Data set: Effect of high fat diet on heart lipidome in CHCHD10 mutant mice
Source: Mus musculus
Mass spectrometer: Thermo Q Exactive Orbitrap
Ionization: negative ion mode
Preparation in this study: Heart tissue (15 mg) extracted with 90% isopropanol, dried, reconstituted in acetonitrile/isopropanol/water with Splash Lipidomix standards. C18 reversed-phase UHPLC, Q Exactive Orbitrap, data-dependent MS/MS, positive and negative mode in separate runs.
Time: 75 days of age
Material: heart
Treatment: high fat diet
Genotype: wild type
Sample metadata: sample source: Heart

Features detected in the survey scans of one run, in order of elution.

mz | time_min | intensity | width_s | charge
1538.094 | 17.61 | 2.8e5 | 8 | -
858.525 | 17.61 | 2.3e5 | 28 | -
1485.012 | 17.61 | 2.3e5 | 5 | -
821.552 | 17.61 | 2.1e5 | 16 | -
1543.093 | 17.61 | 2.1e5 | 7 | -
845.495 | 17.61 | 1.3e5 | 8 | -
1513.044 | 17.63 | 5.1e5 | 14 | -
1531.093 | 17.63 | 3.5e5 | 15 | -
339.200 | 17.63 | 3.1e5 | 32 | -
1536.045 | 17.63 | 2.2e5 | 6 | 1
882.488 | 17.63 | 2.1e5 | 16 | -
788.601 | 17.63 | 2.1e5 | 11 | -
634.882 | 17.63 | 1.9e5 | 20 | -
860.497 | 17.63 | 1.7e5 | 8 | -
736.552 | 17.63 | 1.4e5 | 11 | -
748.042 | 17.63 | 1.4e5 | 9 | -
1535.049 | 17.63 | 1.4e5 | 5 | -
1533.094 | 17.63 | 1.3e5 | 11 | -
817.511 | 17.63 | 1.2e5 | 13 | -
294.179 | 17.63 | 5.5e4 | 9 | -
933.599 | 17.65 | 2.4e5 | 10 | 1
1504.070 | 17.65 | 2.4e5 | 11 | 1
265.148 | 17.65 | 6.5e4 | 24 | -
1516.012 | 17.67 | 4.9e5 | 7 | 1
933.447 | 17.67 | 4.4e5 | 10 | 1
747.426 | 17.67 | 3.7e5 | 9 | -
880.570 | 17.67 | 3.4e5 | 11 | 1
844.490 | 17.67 | 2.6e5 | 14 | -
1565.962 | 17.67 | 2.5e5 | 22 | -
894.443 | 17.67 | 1.9e5 | 8 | 1
859.528 | 17.67 | 1.7e5 | 17 | -
876.473 | 17.68 | 4.6e5 | 11 | 1
830.476 | 17.68 | 4.5e5 | 11 | -
745.977 | 17.68 | 3.7e5 | 14 | 1
1456.038 | 17.68 | 3.4e5 | 10 | 1
747.607 | 17.68 | 2.8e5 | 13 | -
846.438 | 17.68 | 2.7e5 | 11 | -
1511.030 | 17.68 | 2.6e5 | 7 | -
1249.779 | 17.68 | 2.1e5 | 9 | -
232.370 | 17.68 | 8.2e4 | 11 | -
481.332 | 17.68 | 5.3e4 | 11 | -
1584.064 | 17.70 | 5.6e5 | 10 | 1
311.169 | 17.70 | 4.5e5 | 52 | -
1524.051 | 17.70 | 4.4e5 | 9 | -
787.595 | 17.70 | 3.9e5 | 10 | -
1526.049 | 17.70 | 2.5e5 | 7 | -
327.233 | 17.70 | 1.1e5 | 11 | -
232.365 | 17.70 | 1.0e5 | 10 | -
791.592 | 17.72 | 6.0e5 | 11 | 1
570.466 | 17.72 | 2.4e5 | 9 | -
325.184 | 17.74 | 4.2e5 | 48 | -
1482.052 | 17.74 | 3.6e5 | 10 | 1
1560.063 | 17.74 | 2.7e5 | 8 | 1
1510.025 | 17.74 | 2.4e5 | 11 | -
1538.060 | 17.76 | 2.6e5 | 10 | 1
1542.028 | 17.76 | 2.6e5 | 7 | 1
856.492 | 17.76 | 2.1e5 | 10 | -
872.573 | 17.76 | 2.1e5 | 17 | -
561.489 | 17.76 | 2.0e5 | 17 | 1
1554.079 | 17.76 | 1.7e5 | 18 | -
690.007 | 17.76 | 1.1e5 | 20 | -
221.154 | 17.76 | 1.0e5 | 28 | -
794.535 | 17.78 | 3.0e5 | 8 | -
1551.065 | 17.78 | 1.3e5 | 9 | -
1540.116 | 17.80 | 3.5e5 | 10 | 1
902.486 | 17.80 | 2.3e5 | 9 | -
959.461 | 17.80 | 1.5e5 | 5 | -
870.504 | 17.80 | 1.5e5 | 5 | -
772.588 | 17.82 | 5.0e5 | 8 | -
1518.090 | 17.82 | 2.0e5 | 5 | -
857.501 | 17.82 | 1.8e5 | 7 | -
297.153 | 17.82 | 1.6e5 | 16 | -
783.519 | 17.82 | 1.4e5 | 7 | -
236.105 | 17.82 | 1.1e5 | 14 | -
1556.102 | 17.84 | 2.7e5 | 21 | -
1545.112 | 17.84 | 2.6e5 | 5 | -
875.565 | 17.84 | 2.3e5 | 14 | 1
1558.113 | 17.84 | 1.7e5 | 9 | -
473.282 | 17.84 | 1.6e5 | 8 | -
884.564 | 17.84 | 1.6e5 | 7 | -
795.536 | 17.84 | 1.5e5 | 6 | -
1574.117 | 17.86 | 4.3e5 | 17 | 1
848.582 | 17.86 | 3.8e5 | 10 | -
752.525 | 17.86 | 2.7e5 | 8 | -
294.179 | 17.86 | 5.3e4 | 7 | -
864.613 | 17.88 | 5.2e5 | 11 | 1
845.567 | 17.88 | 1.5e5 | 6 | -
892.569 | 17.88 | 1.1e5 | 9 | -
794.571 | 17.89 | 2.2e5 | 6 | -
844.564 | 17.89 | 1.3e5 | 9 | -
768.550 | 17.91 | 2.9e5 | 9 | -
1366.978 | 17.91 | 1.9e5 | 30 | -
795.575 | 17.91 | 1.9e5 | 10 | -
898.589 | 17.91 | 1.5e5 | 15 | -
219.776 | 17.91 | 1.4e5 | 10 | -
962.555 | 17.93 | 4.8e5 | 15 | 1
1008.551 | 17.93 | 4.5e5 | 15 | 1
219.901 | 17.93 | 4.2e5 | 11 | -
879.481 | 17.93 | 4.2e5 | 11 | -
930.560 | 17.93 | 2.9e5 | 15 | -
1083.571 | 17.93 | 2.0e5 | 6 | -
1548.093 | 17.93 | 1.4e5 | 11 | -
220.152 | 17.93 | 7.4e4 | 9 | -
877.891 | 17.95 | 2.9e5 | 8 | -
1019.671 | 17.95 | 1.5e5 | 16 | -
921.600 | 17.95 | 1.2e5 | 6 | -
879.281 | 17.97 | 3.0e5 | 10 | 1
878.733 | 17.97 | 2.5e5 | 9 | -
1576.122 | 17.97 | 2.2e5 | 15 | -
878.477 | 17.99 | 5.1e5 | 7 | -
897.590 | 17.99 | 4.1e5 | 17 | -
1546.154 | 17.99 | 2.5e5 | 7 | -
1065.527 | 17.99 | 1.4e5 | 9 | -
219.528 | 17.99 | 1.2e5 | 10 | -
955.552 | 18.01 | 1.9e5 | 9 | 1
1586.130 | 18.01 | 1.4e5 | 7 | -
249.978 | 18.01 | 1.3e5 | 7 | -
783.518 | 18.01 | 1.2e5 | 13 | -
931.565 | 18.03 | 1.6e5 | 14 | -
981.567 | 18.03 | 1.3e5 | 9 | -
1476.082 | 18.03 | 1.1e5 | 5 | -
936.553 | 18.03 | 5.1e4 | 7 | -
832.512 | 18.05 | 3.4e5 | 14 | 1
640.625 | 18.05 | 1.8e5 | 8 | -
863.601 | 18.05 | 1.6e5 | 13 | -
825.567 | 18.07 | 5.3e5 | 25 | -
1014.566 | 18.07 | 2.4e5 | 15 | 1
647.466 | 18.07 | 2.3e5 | 18 | -
1501.101 | 18.07 | 2.0e5 | 7 | 1
1420.113 | 18.07 | 1.8e5 | 6 | -
1209.783 | 18.07 | 1.7e5 | 8 | -
824.582 | 18.07 | 1.2e5 | 7 | -
1221.783 | 18.07 | 1.1e5 | 6 | -
293.176 | 18.09 | 4.2e5 | 60 | 1
842.531 | 18.09 | 2.3e5 | 7 | -
1540.072 | 18.09 | 1.6e5 | 10 | 1
808.512 | 18.09 | 1.5e5 | 13 | 1
1208.771 | 18.09 | 1.2e5 | 15 | -
1522.062 | 18.09 | 1.2e5 | 8 | 1
231.931 | 18.11 | 2.1e5 | 16 | -
1488.042 | 18.11 | 1.9e5 | 6 | 1
841.522 | 18.11 | 1.3e5 | 7 | -
1564.080 | 18.11 | 8.8e4 | 7 | -
1514.055 | 18.12 | 5.0e5 | 7 | 1
1433.072 | 18.12 | 4.2e5 | 7 | 1
1470.032 | 18.12 | 3.5e5 | 7 | 1
1490.054 | 18.12 | 2.7e5 | 6 | 1
339.200 | 18.12 | 2.6e5 | 13 | 1
827.565 | 18.12 | 2.1e5 | 20 | -
1464.044 | 18.12 | 1.9e5 | 8 | 1
858.488 | 18.12 | 1.8e5 | 5 | -
702.509 | 18.12 | 1.5e5 | 7 | -
820.514 | 18.12 | 1.2e5 | 8 | -
634.881 | 18.12 | 1.1e5 | 13 | -
904.568 | 18.12 | 1.1e5 | 5 | -
473.282 | 18.12 | 8.9e4 | 18 | -
763.598 | 18.12 | 7.9e4 | 8 | -
221.154 | 18.12 | 4.9e4 | 13 | -
785.509 | 18.14 | 4.3e5 | 8 | -
1496.047 | 18.14 | 2.7e5 | 8 | 1
852.472 | 18.14 | 2.5e5 | 7 | 1
807.490 | 18.14 | 2.3e5 | 7 | -
806.476 | 18.14 | 2.2e5 | 8 | -
801.565 | 18.14 | 2.1e5 | 28 | -
909.598 | 18.14 | 2.1e5 | 8 | -
909.446 | 18.14 | 1.7e5 | 6 | -
833.571 | 18.14 | 1.5e5 | 13 | -
722.004 | 18.14 | 1.4e5 | 8 | -
1494.030 | 18.14 | 1.3e5 | 7 | -
1444.118 | 18.14 | 1.2e5 | 5 | -
914.540 | 18.14 | 1.2e5 | 11 | -
236.105 | 18.14 | 1.0e5 | 8 | -
723.570 | 18.16 | 2.3e5 | 6 | -
1476.040 | 18.16 | 2.2e5 | 5 | 1
1524.084 | 18.16 | 1.6e5 | 13 | 1
850.597 | 18.16 | 1.5e5 | 9 | 1
249.978 | 18.16 | 1.5e5 | 7 | -
1481.074 | 18.16 | 1.4e5 | 6 | -
1469.017 | 18.16 | 1.3e5 | 6 | -
866.592 | 18.18 | 2.8e5 | 13 | -
728.524 | 18.18 | 2.3e5 | 10 | 1
906.623 | 18.18 | 1.9e5 | 9 | 1
561.489 | 18.18 | 1.4e5 | 11 | -
830.531 | 18.18 | 1.2e5 | 5 | -
303.233 | 18.18 | 6.3e4 | 7 | -
934.648 | 18.20 | 5.1e5 | 8 | 1
862.598 | 18.20 | 3.3e5 | 15 | -
1572.121 | 18.20 | 3.2e5 | 7 | 1
860.542 | 18.20 | 3.1e5 | 9 | -
699.497 | 18.20 | 2.8e5 | 14 | 1
1562.080 | 18.20 | 2.7e5 | 7 | 1
672.498 | 18.20 | 2.7e5 | 9 | -
1295.821 | 18.20 | 2.2e5 | 8 | -
1506.090 | 18.20 | 2.2e5 | 10 | 1
863.527 | 18.20 | 1.1e5 | 9 | -
379.268 | 18.20 | 5.4e4 | 14 | -
768.531 | 18.22 | 6.2e5 | 6 | 1
1279.826 | 18.22 | 3.3e5 | 7 | 1
694.994 | 18.22 | 2.3e5 | 23 | -
862.523 | 18.22 | 1.1e5 | 6 | -
842.593 | 18.24 | 6.2e5 | 13 | -
862.559 | 18.24 | 4.9e5 | 13 | -
297.243 | 18.24 | 7.5e4 | 10 | -
1453.113 | 18.26 | 4.5e5 | 6 | 1
1598.135 | 18.26 | 2.5e5 | 9 | 1
591.523 | 18.26 | 2.3e5 | 10 | -
1237.779 | 18.26 | 1.8e5 | 5 | -
1479.128 | 18.28 | 6.2e5 | 7 | 1
675.497 | 18.28 | 5.9e5 | 10 | 1
792.588 | 18.28 | 3.1e5 | 8 | 1
1278.060 | 18.28 | 2.8e5 | 6 | -
934.534 | 18.28 | 1.8e5 | 9 | -
765.568 | 18.30 | 5.7e5 | 9 | 1
201.147 | 18.30 | 5.4e5 | 8 | -
1335.117 | 18.30 | 4.7e5 | 5 | -
1506.195 | 18.30 | 3.0e5 | 5 | 1
824.581 | 18.30 | 2.8e5 | 11 | -
1165.990 | 18.30 | 2.1e5 | 8 | -
564.504 | 18.30 | 1.9e5 | 7 | -
1305.083 | 18.32 | 4.3e5 | 7 | 1
1584.133 | 18.32 | 3.6e5 | 9 | -
201.397 | 18.32 | 2.5e5 | 8 | -
207.257 | 18.32 | 2.1e5 | 6 | -
573.526 | 18.32 | 1.3e5 | 6 | -
1254.815 | 18.32 | 1.1e5 | 9 | -
213.901 | 18.35 | 6.0e5 | 10 | -
553.495 | 18.35 | 5.9e5 | 14 | 1
1592.174 | 18.35 | 3.2e5 | 8 | -
1385.132 | 18.35 | 3.1e5 | 8 | 1
906.561 | 18.35 | 3.0e5 | 7 | -
777.553 | 18.35 | 1.3e5 | 9 | -
568.493 | 18.37 | 6.0e5 | 9 | 1
984.549 | 18.37 | 3.7e5 | 9 | -
938.553 | 18.37 | 3.4e5 | 5 | 1
214.152 | 18.37 | 8.9e4 | 7 | -
213.776 | 18.39 | 2.3e5 | 8 | -
853.952 | 18.41 | 4.4e5 | 7 | -
897.598 | 18.41 | 3.0e5 | 6 | -
865.615 | 18.43 | 2.3e5 | 9 | -
870.582 | 18.45 | 5.0e5 | 8 | -
902.591 | 18.45 | 3.3e5 | 8 | -
754.540 | 18.45 | 3.1e5 | 7 | -
205.410 | 18.45 | 2.7e5 | 6 | -
594.535 | 18.45 | 2.5e5 | 6 | -
1247.798 | 18.45 | 2.5e5 | 6 | -
820.584 | 18.47 | 3.5e5 | 8 | -
948.594 | 18.47 | 2.8e5 | 9 | -
1540.071 | 18.47 | 2.4e5 | 8 | 1
835.536 | 18.47 | 1.7e5 | 9 | -
840.603 | 18.47 | 1.5e5 | 7 | -
1265.983 | 18.49 | 3.9e5 | 34 | -
827.629 | 18.49 | 3.4e5 | 11 | 1
231.931 | 18.49 | 2.2e5 | 8 | -
1553.076 | 18.51 | 4.9e5 | 5 | -
283.264 | 18.51 | 1.1e5 | 7 | -
768.546 | 18.53 | 5.8e5 | 11 | -
1559.091 | 18.53 | 4.5e5 | 6 | -
792.132 | 18.53 | 4.5e5 | 8 | 3
977.625 | 18.53 | 3.9e5 | 8 | 1
311.168 | 18.53 | 3.3e5 | 8 | -
888.514 | 18.53 | 3.1e5 | 5 | -
904.594 | 18.54 | 3.9e5 | 6 | -
920.497 | 18.54 | 3.7e5 | 10 | -
741.588 | 18.54 | 3.7e5 | 6 | -
1516.074 | 18.56 | 5.6e5 | 8 | 1
874.503 | 18.56 | 5.0e5 | 10 | 1
1484.105 | 18.56 | 3.6e5 | 9 | 1
327.233 | 18.56 | 2.2e5 | 6 | -
1510.121 | 18.60 | 5.4e5 | 9 | 1
202.551 | 18.60 | 2.8e5 | 5 | -
835.609 | 18.62 | 4.6e5 | 11 | -
1587.201 | 18.62 | 2.8e5 | 9 | -
831.467 | 18.64 | 3.5e5 | 7 | -
208.152 | 18.66 | 1.4e5 | 10 | -
279.232 | 18.66 | 1.3e5 | 10 | -
914.557 | 18.68 | 5.2e5 | 11 | -
832.236 | 18.68 | 3.6e5 | 11 | -
1562.145 | 18.68 | 3.2e5 | 8 | -
207.776 | 18.68 | 2.9e5 | 11 | -
882.561 | 18.70 | 3.4e5 | 11 | -
873.601 | 18.70 | 2.7e5 | 14 | -
765.531 | 18.70 | 2.1e5 | 6 | -
804.613 | 18.70 | 1.2e5 | 9 | -
906.587 | 18.72 | 5.7e5 | 10 | 1
960.554 | 18.72 | 4.5e5 | 13 | -
1035.574 | 18.74 | 2.5e5 | 8 | -
794.572 | 18.75 | 4.3e5 | 7 | -
800.560 | 18.75 | 2.5e5 | 10 | -
762.547 | 18.77 | 5.4e5 | 10 | 1
778.535 | 18.77 | 4.0e5 | 7 | -
687.543 | 18.77 | 2.6e5 | 9 | -
887.562 | 18.77 | 2.0e5 | 8 | -
1564.151 | 18.77 | 1.4e5 | 10 | -
816.518 | 18.79 | 4.2e5 | 8 | 1
1560.134 | 18.79 | 3.9e5 | 5 | 1
1277.811 | 18.79 | 3.4e5 | 10 | 1
754.542 | 18.79 | 2.5e5 | 7 | -
807.586 | 18.79 | 2.0e5 | 7 | -
844.567 | 18.79 | 2.0e5 | 6 | -
1540.072 | 18.79 | 1.5e5 | 5 | 1
868.605 | 18.81 | 4.0e5 | 8 | 1
853.647 | 18.81 | 3.9e5 | 21 | -
795.575 | 18.81 | 3.5e5 | 14 | -
784.513 | 18.81 | 3.0e5 | 6 | -
840.573 | 18.81 | 2.2e5 | 13 | -
871.579 | 18.81 | 2.1e5 | 20 | -
1466.974 | 18.81 | 1.8e5 | 11 | -
846.564 | 18.81 | 1.6e5 | 9 | -
326.187 | 18.81 | 5.8e4 | 7 | -
780.554 | 18.83 | 4.1e5 | 7 | 1
592.528 | 18.83 | 3.4e5 | 6 | -
236.105 | 18.83 | 1.1e5 | 8 | -
297.243 | 18.83 | 5.2e4 | 6 | -
1542.090 | 18.85 | 3.6e5 | 8 | 1
283.264 | 18.85 | 1.3e5 | 13 | -
896.498 | 18.87 | 5.3e5 | 14 | 1
851.507 | 18.87 | 3.0e5 | 16 | -
1526.114 | 18.89 | 3.8e5 | 10 | 1
902.513 | 18.89 | 2.1e5 | 16 | -
219.014 | 18.89 | 1.9e5 | 8 | -
216.217 | 18.91 | 2.8e5 | 10 | -
215.468 | 18.91 | 1.2e5 | 10 | -
577.549 | 18.91 | 1.1e5 | 18 | -
778.614 | 18.93 | 6.1e5 | 13 | 1
303.233 | 18.93 | 3.7e5 | 6 | -
953.622 | 18.93 | 3.3e5 | 16 | -
953.474 | 18.93 | 3.3e5 | 13 | -
738.535 | 18.93 | 3.0e5 | 10 | -
1499.151 | 18.93 | 1.9e5 | 10 | -
216.211 | 18.93 | 1.9e5 | 13 | -
215.464 | 18.93 | 8.5e4 | 10 | -
870.577 | 18.97 | 2.5e5 | 11 | -
915.598 | 18.98 | 4.8e5 | 6 | 1
864.516 | 18.98 | 4.2e5 | 15 | 1
1539.101 | 18.98 | 3.4e5 | 10 | -
867.632 | 18.98 | 3.3e5 | 10 | -
948.594 | 18.98 | 3.0e5 | 14 | 1
880.521 | 18.98 | 2.1e5 | 14 | -
772.593 | 19.00 | 6.1e5 | 9 | -
796.586 | 19.00 | 5.0e5 | 11 | -
850.502 | 19.00 | 4.9e5 | 14 | -
873.600 | 19.00 | 4.9e5 | 11 | 1
1540.130 | 19.00 | 4.5e5 | 6 | 1
860.545 | 19.00 | 4.1e5 | 9 | -
884.625 | 19.00 | 2.6e5 | 7 | -
753.544 | 19.00 | 1.7e5 | 7 | -
202.427 | 19.00 | 5.4e4 | 5 | -
214.406 | 19.00 | 5.4e4 | 7 | -
848.584 | 19.02 | 3.5e5 | 13 | 1
821.640 | 19.02 | 2.1e5 | 6 | -
1235.740 | 19.02 | 1.8e5 | 11 | -
760.532 | 19.02 | 1.4e5 | 10 | -
214.155 | 19.02 | 1.1e5 | 8 | -
897.596 | 19.04 | 2.0e5 | 9 | -
1584.936 | 19.06 | 3.3e5 | 9 | 1
797.591 | 19.06 | 3.2e5 | 8 | -
885.549 | 19.06 | 2.3e5 | 9 | -
249.978 | 19.06 | 1.4e5 | 7 | -
1266.983 | 19.06 | 1.4e5 | 7 | -
828.575 | 19.06 | 1.3e5 | 5 | -
846.617 | 19.06 | 1.1e5 | 5 | -
1263.820 | 19.06 | 1.0e5 | 5 | -
899.583 | 19.08 | 2.4e5 | 8 | -
922.582 | 19.08 | 1.7e5 | 6 | -
815.599 | 19.08 | 1.7e5 | 9 | -
1233.733 | 19.10 | 5.7e5 | 16 | 1
756.554 | 19.10 | 2.5e5 | 9 | 1
1533.073 | 19.10 | 2.4e5 | 8 | -
592.529 | 19.10 | 1.8e5 | 6 | -
726.546 | 19.10 | 1.7e5 | 6 | -
1304.050 | 19.10 | 1.2e5 | 6 | -
805.534 | 19.12 | 6.2e5 | 9 | 1
840.512 | 19.12 | 2.8e5 | 9 | -
929.622 | 19.12 | 2.3e5 | 9 | -
841.644 | 19.12 | 2.1e5 | 9 | -
297.153 | 19.12 | 1.5e5 | 25 | -
1502.113 | 19.14 | 2.1e5 | 13 | -
233.154 | 19.14 | 1.5e5 | 7 | -
651.503 | 19.16 | 4.4e5 | 11 | -
826.498 | 19.16 | 4.1e5 | 9 | 1
873.671 | 19.16 | 2.6e5 | 9 | -
279.233 | 19.16 | 1.7e5 | 5 | -
1462.125 | 19.16 | 9.2e4 | 9 | -
929.475 | 19.18 | 2.1e5 | 14 | -
235.873 | 19.18 | 9.3e4 | 10 | -
1540.073 | 19.19 | 4.6e5 | 11 | 1
1586.152 | 19.19 | 4.4e5 | 10 | 1
1566.089 | 19.19 | 2.5e5 | 10 | 1
1546.107 | 19.19 | 2.4e5 | 6 | -
1558.918 | 19.19 | 2.3e5 | 13 | 1
1531.140 | 19.19 | 1.9e5 | 9 | -
235.867 | 19.19 | 8.6e4 | 11 | -
837.538 | 19.21 | 6.1e5 | 14 | -
712.528 | 19.21 | 5.5e5 | 10 | 1
215.010 | 19.21 | 2.7e5 | 25 | -
858.509 | 19.21 | 2.5e5 | 9 | -
775.099 | 19.21 | 2.5e5 | 9 | -
1584.132 | 19.21 | 2.1e5 | 13 | -
961.627 | 19.21 | 2.0e5 | 9 | -
1524.103 | 19.21 | 1.8e5 | 8 | -
